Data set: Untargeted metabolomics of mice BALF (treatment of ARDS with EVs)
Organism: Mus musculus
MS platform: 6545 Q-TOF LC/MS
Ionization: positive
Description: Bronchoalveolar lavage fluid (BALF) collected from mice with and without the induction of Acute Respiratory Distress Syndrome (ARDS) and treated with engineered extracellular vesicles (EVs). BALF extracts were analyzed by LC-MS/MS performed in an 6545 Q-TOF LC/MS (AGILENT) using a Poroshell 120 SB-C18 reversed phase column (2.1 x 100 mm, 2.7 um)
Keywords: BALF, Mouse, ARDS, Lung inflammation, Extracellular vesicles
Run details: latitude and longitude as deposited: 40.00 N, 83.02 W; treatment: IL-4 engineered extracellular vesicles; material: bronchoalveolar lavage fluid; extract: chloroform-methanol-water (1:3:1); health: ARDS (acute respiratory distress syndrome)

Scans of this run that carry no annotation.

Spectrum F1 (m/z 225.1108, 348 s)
m/z = 84.9597, 114.0225, 150.9196, 160.9386, 161.0117, 161.9385, 174.9757, 192.9384, 206.9503, 225.1104
INTENSITY = 59, 19, 22, 48, 17, 24, 19, 51, 22, 100

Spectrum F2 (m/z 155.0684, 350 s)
m/z = 75.0021, 76.9979, 84.9563, 90.9017, 90.9796, 92.9906, 95.0085, 106.9523, 122.9486, 136.9321
INTENSITY = 22, 31, 17, 28, 22, 19, 100, 18, 13, 30

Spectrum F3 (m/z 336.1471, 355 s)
m/z = 98.0313, 112.0516, 160.9887, 198.1482, 267.9227, 272.8871, 292.1485, 300.8480, 319.7219, 336.1468
INTENSITY = 5, 6, 27, 49, 8, 5, 6, 7, 6, 100

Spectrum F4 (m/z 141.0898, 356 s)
m/z = 56.9890, 76.9277, 78.9825, 79.0138, 96.0756, 96.0942, 101.9841, 109.0202, 123.0066, 123.0592
INTENSITY = 78, 100, 55, 71, 48, 7, 31, 8, 92, 3

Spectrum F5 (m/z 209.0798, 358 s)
m/z = 83.0835, 84.9590, 104.9626, 132.9631, 138.0674, 162.9783, 172.9539, 190.9379, 191.0704, 209.0791
INTENSITY = 12, 56, 21, 21, 19, 13, 28, 19, 59, 100

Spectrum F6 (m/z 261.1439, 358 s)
m/z = 81.9627, 84.0459, 84.9598, 86.0981, 126.0221, 132.1018, 196.8587, 198.1163, 224.9124, 229.0998
INTENSITY = 13, 54, 53, 100, 13, 49, 24, 30, 35, 19

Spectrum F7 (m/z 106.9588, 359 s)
m/z = 60.9873, 74.9313, 75.0022, 77.0183, 87.9416, 88.9529, 89.0175, 93.0131, 97.9588, 106.9583
INTENSITY = 7, 100, 10, 59, 9, 33, 8, 9, 19, 57

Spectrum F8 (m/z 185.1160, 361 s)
m/z = 97.0296, 108.9661, 120.9542, 122.9664, 136.9845, 152.9786, 156.8902, 166.9594, 166.9947, 185.1130
INTENSITY = 23, 24, 48, 48, 100, 23, 18, 19, 33, 26

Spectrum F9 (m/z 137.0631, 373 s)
m/z = 58.9606, 63.9284, 67.9345, 74.9317, 76.9295, 86.9638, 88.9993, 105.0062, 118.9209, 119.0074
INTENSITY = 8, 11, 5, 3, 9, 7, 4, 6, 100, 14

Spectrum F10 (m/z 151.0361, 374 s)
m/z = 82.9455, 84.9589, 86.9644, 102.9722, 106.9880, 110.0181, 118.9854, 133.0270, 134.9427, 151.0359
INTENSITY = 8, 9, 6, 8, 10, 9, 10, 35, 6, 100

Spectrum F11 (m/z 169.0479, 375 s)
m/z = 64.9881, 76.9271, 89.0003, 90.9600, 90.9775, 103.0135, 108.9615, 118.9213, 119.0099, 136.9317
INTENSITY = 9, 11, 16, 8, 9, 8, 12, 78, 24, 100

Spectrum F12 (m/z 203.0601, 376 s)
m/z = 84.9595, 100.9927, 122.9708, 128.9882, 134.9431, 139.0428, 152.9797, 157.0503, 166.9982, 185.0061
INTENSITY = 37, 23, 21, 13, 15, 11, 100, 10, 24, 11

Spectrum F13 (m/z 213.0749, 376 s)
m/z = 84.9604, 126.9682, 128.1427, 134.9404, 149.0025, 151.9262, 158.9957, 162.9370, 166.9536, 177.9775
INTENSITY = 100, 23, 39, 25, 41, 33, 32, 23, 34, 21

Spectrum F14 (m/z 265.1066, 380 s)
m/z = 80.9465, 122.0718, 185.0032, 197.9045, 214.9154, 232.9544, 238.9414, 246.9272, 247.0088, 265.1042
INTENSITY = 8, 4, 4, 7, 4, 5, 13, 6, 6, 100

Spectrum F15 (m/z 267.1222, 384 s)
m/z = 136.9320, 179.1066, 209.0791, 215.8894, 216.9384, 220.8828, 235.9468, 248.8984, 249.1131, 267.1196
INTENSITY = 24, 54, 22, 19, 29, 17, 16, 13, 26, 100

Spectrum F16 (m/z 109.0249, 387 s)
m/z = 72.0044, 76.9296, 77.0000, 79.0136, 80.9497, 81.0689, 90.9789, 92.9868, 105.0349, 109.0247
INTENSITY = 8, 31, 3, 32, 6, 5, 15, 1, 7, 100

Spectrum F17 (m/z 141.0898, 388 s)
m/z = 57.0310, 76.9264, 78.9517, 78.9657, 79.0136, 79.0471, 97.0219, 108.9781
INTENSITY = 8, 100, 56, 33, 85, 3, 25, 32

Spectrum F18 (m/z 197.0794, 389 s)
m/z = 54.9851, 84.9596, 136.9406, 138.9776, 146.9682, 158.9033, 170.8916, 178.9005, 178.9751, 190.8534
INTENSITY = 24, 100, 37, 23, 25, 28, 30, 29, 33, 23

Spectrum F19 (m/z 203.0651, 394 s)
m/z = 84.9604, 113.0273, 115.0092, 121.0481, 122.9709, 127.0092, 134.9406, 152.9809, 154.9832, 166.9974
INTENSITY = 57, 15, 11, 11, 37, 14, 14, 100, 10, 48

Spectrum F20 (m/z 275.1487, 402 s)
m/z = 84.9596, 132.1013, 159.1199, 211.8974, 214.9182, 224.9101, 224.9352, 231.0864, 256.9163, 275.1471
INTENSITY = 7, 8, 8, 9, 8, 17, 8, 8, 7, 100

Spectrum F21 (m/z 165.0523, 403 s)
m/z = 56.9416, 68.9814, 86.9554, 88.9678, 100.9322, 101.0098, 116.9950, 132.9044, 133.0277, 146.9590
INTENSITY = 54, 64, 78, 100, 66, 47, 45, 34, 57, 61

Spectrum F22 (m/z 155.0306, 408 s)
m/z = 75.0037, 81.0678, 95.0075, 97.0643, 122.9286, 123.0046, 136.9309, 145.9429, 145.9567, 155.0298
INTENSITY = 8, 7, 8, 7, 24, 100, 14, 9, 9, 81

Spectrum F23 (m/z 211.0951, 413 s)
m/z = 74.9313, 84.9603, 126.9505, 132.9015, 164.8987, 164.9573, 164.9846, 178.9675, 192.9397, 192.9867
INTENSITY = 40, 100, 19, 35, 33, 39, 25, 38, 48, 34

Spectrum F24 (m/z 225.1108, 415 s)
m/z = 58.9610, 84.9595, 87.9550, 146.0992, 160.9377, 174.9117, 192.9411, 194.8672, 206.9123, 207.1572
INTENSITY = 17, 100, 16, 15, 29, 28, 48, 16, 28, 21

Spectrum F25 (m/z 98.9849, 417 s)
m/z = 70.9799, 78.9971, 80.9746, 89.9507, 89.9749, 98.9845
INTENSITY = 11, 4, 14, 3, 1, 100

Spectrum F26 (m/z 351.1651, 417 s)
m/z = 111.0435, 147.0749, 194.8639, 215.0878, 229.1050, 272.9256, 287.1508, 333.1543, 334.1564, 351.1623
INTENSITY = 3, 3, 4, 4, 3, 3, 5, 100, 3, 14

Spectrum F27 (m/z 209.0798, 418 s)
m/z = 88.0460, 171.1896, 176.9599, 189.9034, 190.9306, 190.9493, 192.9465, 198.8476, 200.9878, 209.0803
INTENSITY = 4, 3, 4, 8, 6, 6, 3, 6, 4, 100

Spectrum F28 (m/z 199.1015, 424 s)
m/z = 84.9596, 88.9524, 120.9536, 122.9677, 136.9292, 152.9027, 166.9571, 170.9134, 180.9051, 180.9767
INTENSITY = 100, 22, 79, 19, 24, 37, 29, 21, 19, 24

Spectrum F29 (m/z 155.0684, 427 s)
m/z = 72.9380, 76.9965, 90.9028, 90.9808, 92.9929, 95.0087, 113.9662, 118.9202, 124.9644, 136.9325
INTENSITY = 11, 14, 29, 10, 35, 100, 13, 9, 12, 17

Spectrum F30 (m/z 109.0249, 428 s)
m/z = 75.0003, 76.9277, 77.0184, 79.0129, 80.9911, 84.9578, 92.9839, 99.9445, 100.0059, 109.0248
INTENSITY = 8, 40, 5, 18, 12, 9, 23, 12, 14, 100
